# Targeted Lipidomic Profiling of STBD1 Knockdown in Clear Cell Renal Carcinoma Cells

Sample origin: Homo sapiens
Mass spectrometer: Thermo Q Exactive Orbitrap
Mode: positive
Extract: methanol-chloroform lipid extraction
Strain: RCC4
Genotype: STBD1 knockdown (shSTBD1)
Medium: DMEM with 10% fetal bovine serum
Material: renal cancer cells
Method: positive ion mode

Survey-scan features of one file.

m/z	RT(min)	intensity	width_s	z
417.369	3.17	1.3e5	11	-
298.347	3.17	9.8e4	10	1
429.298	3.17	9.4e4	10	1
840.630	3.17	9.0e4	25	-
209.154	3.17	7.7e4	13	-
227.164	3.17	6.9e4	11	-
360.363	3.17	4.8e4	10	-
487.448	3.17	4.5e4	11	1
854.580	3.17	4.2e4	18	2
264.157	3.17	3.8e4	11	-
793.628	3.17	3.7e4	10	1
741.542	3.17	3.3e4	28	-
707.185	3.17	3.1e4	15	3
391.342	3.19	3.8e5	11	1
468.346	3.19	1.8e5	10	1
573.557	3.19	9.0e4	13	1
408.369	3.19	6.1e4	11	-
677.834	3.19	3.9e4	33	3
629.136	3.19	3.2e4	23	3
352.109	3.22	9.6e4	61	-
539.350	3.22	8.4e4	10	1
832.565	3.22	5.4e4	21	2
861.640	3.22	4.1e4	26	2
538.445	3.25	1.1e5	11	1
841.132	3.25	3.3e4	25	-
839.627	3.30	1.6e5	25	2
810.552	3.30	5.0e4	21	1
529.531	3.33	2.0e5	15	1
439.340	3.33	1.4e5	12	1
412.415	3.33	5.2e4	12	1
562.484	3.33	4.5e4	10	1
565.763	3.33	3.8e4	27	1
398.436	3.36	3.2e5	14	1
581.340	3.36	4.4e4	12	1
565.366	3.39	3.7e5	12	1
543.384	3.39	6.7e4	12	-
811.053	3.39	4.2e4	23	-
788.539	3.41	4.9e4	20	2
663.493	3.41	3.4e4	26	-
890.661	3.41	3.3e4	25	2
726.532	3.41	3.3e4	23	3
328.321	3.47	1.7e5	12	1
766.525	3.47	5.0e4	19	2
386.400	3.47	4.3e4	12	1
558.408	3.50	6.6e4	12	1
298.311	3.50	3.5e4	12	-
544.390	3.50	3.2e4	18	1
457.287	3.53	9.8e4	12	1
423.468	3.53	9.7e4	12	1
479.269	3.53	4.7e4	10	1
454.233	3.56	4.7e4	53	-
744.512	3.56	4.4e4	20	2
868.648	3.61	1.4e5	25	2
316.309	3.64	1.2e5	14	2
585.110	3.64	6.5e4	25	3
455.335	3.64	3.3e4	14	1
722.499	3.64	3.0e4	22	2
411.309	3.67	4.9e4	12	1
284.295	3.67	4.3e4	15	1
552.404	3.67	4.0e4	15	1
339.288	3.67	3.4e4	12	-
585.594	3.78	3.8e4	15	1
529.372	3.84	3.3e4	12	1
602.464	3.87	9.8e4	14	1
427.340	3.90	7.9e4	12	1
423.345	3.90	5.1e4	12	1
383.352	3.90	4.4e4	8	-
266.173	3.90	3.1e4	23	-
651.405	3.92	3.5e5	12	1
673.387	3.92	2.0e5	10	1
897.669	3.92	1.2e5	27	2
350.893	3.92	4.1e4	36	-
816.576	3.92	3.1e4	25	1
703.509	3.95	3.5e4	13	2
681.496	4.04	3.9e4	13	2
558.438	4.06	6.6e5	13	1
436.340	4.06	6.5e4	13	1
699.402	4.06	4.0e4	13	1
677.420	4.09	9.9e4	13	1
256.227	4.09	8.2e4	10	-
481.331	4.09	5.0e4	10	-
502.317	4.09	3.6e4	26	-
426.467	4.09	3.3e4	11	-
747.593	4.12	4.3e5	10	1
769.575	4.12	2.3e5	10	1
746.596	4.12	9.1e4	10	-
768.578	4.12	5.3e4	10	-
559.361	4.12	5.1e4	20	1
659.483	4.12	5.0e4	15	2
742.638	4.12	4.6e4	8	1
769.647	4.12	4.1e4	8	1
687.178	4.12	3.8e4	18	3
511.256	4.12	3.8e4	11	-
381.298	4.14	1.6e5	13	1
443.268	4.14	8.2e4	10	1
637.469	4.14	4.0e4	18	2
294.888	4.14	3.4e4	46	-
928.194	4.14	3.4e4	26	-
485.505	4.17	7.8e5	13	1
786.480	4.17	6.6e5	11	1
800.496	4.17	5.5e5	11	1
500.468	4.17	3.7e5	10	1
758.450	4.17	1.9e5	11	1
624.473	4.17	8.3e4	23	-
548.203	4.17	3.1e4	10	-
699.375	4.20	3.9e5	14	1
772.464	4.20	2.2e5	11	1
926.690	4.20	1.3e5	24	1
730.417	4.20	1.2e5	11	1
431.228	4.20	1.1e5	13	-
744.435	4.20	1.0e5	13	1
565.302	4.23	2.7e5	14	1
743.412	4.23	2.1e5	8	1
757.428	4.23	2.1e5	6	-
623.804	4.23	1.3e5	24	3
441.478	4.23	5.9e4	16	1
615.456	4.23	4.3e4	15	2
522.450	4.23	3.4e4	10	-
418.880	4.23	3.2e4	53	-
706.859	4.25	4.2e4	14	-
336.326	4.25	4.1e4	14	-
721.357	4.28	3.9e5	10	1
927.191	4.28	1.4e5	24	-
737.331	4.28	9.7e4	8	1
529.531	4.28	5.4e4	14	-
624.808	4.28	4.7e4	8	-
367.336	4.30	7.3e4	11	1
593.443	4.30	5.6e4	14	2
571.430	4.30	4.8e4	11	1
422.327	4.30	3.4e4	8	-
429.241	4.33	7.3e5	13	1
279.159	4.33	2.3e5	11	1
450.358	4.33	7.2e4	13	1
803.544	4.36	4.1e5	11	1
454.293	4.36	1.7e5	13	1
721.535	4.36	3.4e4	14	3
439.214	4.39	2.2e5	76	-
401.342	4.39	1.0e5	6	-
312.326	4.39	9.3e4	11	1
955.710	4.39	8.5e4	31	2
492.405	4.39	8.1e4	13	1
643.820	4.39	8.0e4	29	-
478.389	4.39	6.7e4	13	-
453.168	4.39	3.4e4	69	-
643.152	4.41	1.1e5	29	1
478.424	4.47	9.5e4	11	1
256.227	4.47	5.4e4	13	1
372.293	4.49	1.6e5	15	1
643.486	4.49	1.2e5	28	-
439.340	4.49	4.6e4	11	1
393.298	4.49	4.4e4	10	1
527.404	4.49	3.4e4	13	2
566.440	4.57	3.4e4	11	1
601.589	4.63	4.1e4	13	-
352.108	4.66	1.3e5	77	-
316.870	4.68	3.3e4	148	-
233.190	4.68	3.2e4	19	-
419.373	4.71	2.0e5	11	1
682.393	4.71	7.0e4	11	-
494.361	4.71	6.3e4	20	-
436.400	4.71	5.2e4	10	-
567.381	4.71	5.0e4	10	-
458.420	4.71	3.6e4	10	-
441.355	4.74	7.9e5	11	1
679.363	4.74	3.2e5	13	-
424.897	4.74	6.1e4	64	-
1061.657	4.74	5.4e4	11	1
663.501	4.74	4.9e4	26	-
736.447	4.74	4.8e4	13	-
275.277	4.74	3.2e4	18	-
557.807	4.74	3.1e4	11	-
237.221	4.74	3.1e4	16	-
694.400	4.76	4.3e5	13	1
681.367	4.76	2.3e5	13	1
565.248	4.76	1.1e5	13	1
984.731	4.76	8.4e4	24	2
1279.570	4.76	6.3e4	10	1
696.310	4.76	4.6e4	10	-
750.049	4.76	4.3e4	11	-
217.104	4.76	3.8e4	50	-
540.026	4.76	3.7e4	10	-
738.425	4.76	3.5e4	10	-
346.881	4.76	3.2e4	18	-
680.385	4.79	8.5e5	13	1
652.353	4.79	7.7e5	13	1
684.319	4.79	7.0e5	13	1
666.371	4.79	5.6e5	13	1
1263.597	4.79	5.4e5	13	1
664.352	4.79	8.5e4	13	-
637.305	4.79	4.2e4	14	-
711.280	4.79	3.6e4	11	-
904.693	4.79	3.0e4	11	-
557.562	4.82	1.4e5	13	1
663.167	4.82	9.3e4	23	-
654.332	4.82	4.1e4	13	-
407.386	4.84	2.8e5	8	1
440.446	4.84	7.1e4	11	-
593.396	4.84	3.2e4	11	-
860.667	4.84	3.2e4	10	-
453.229	4.87	3.2e5	77	1
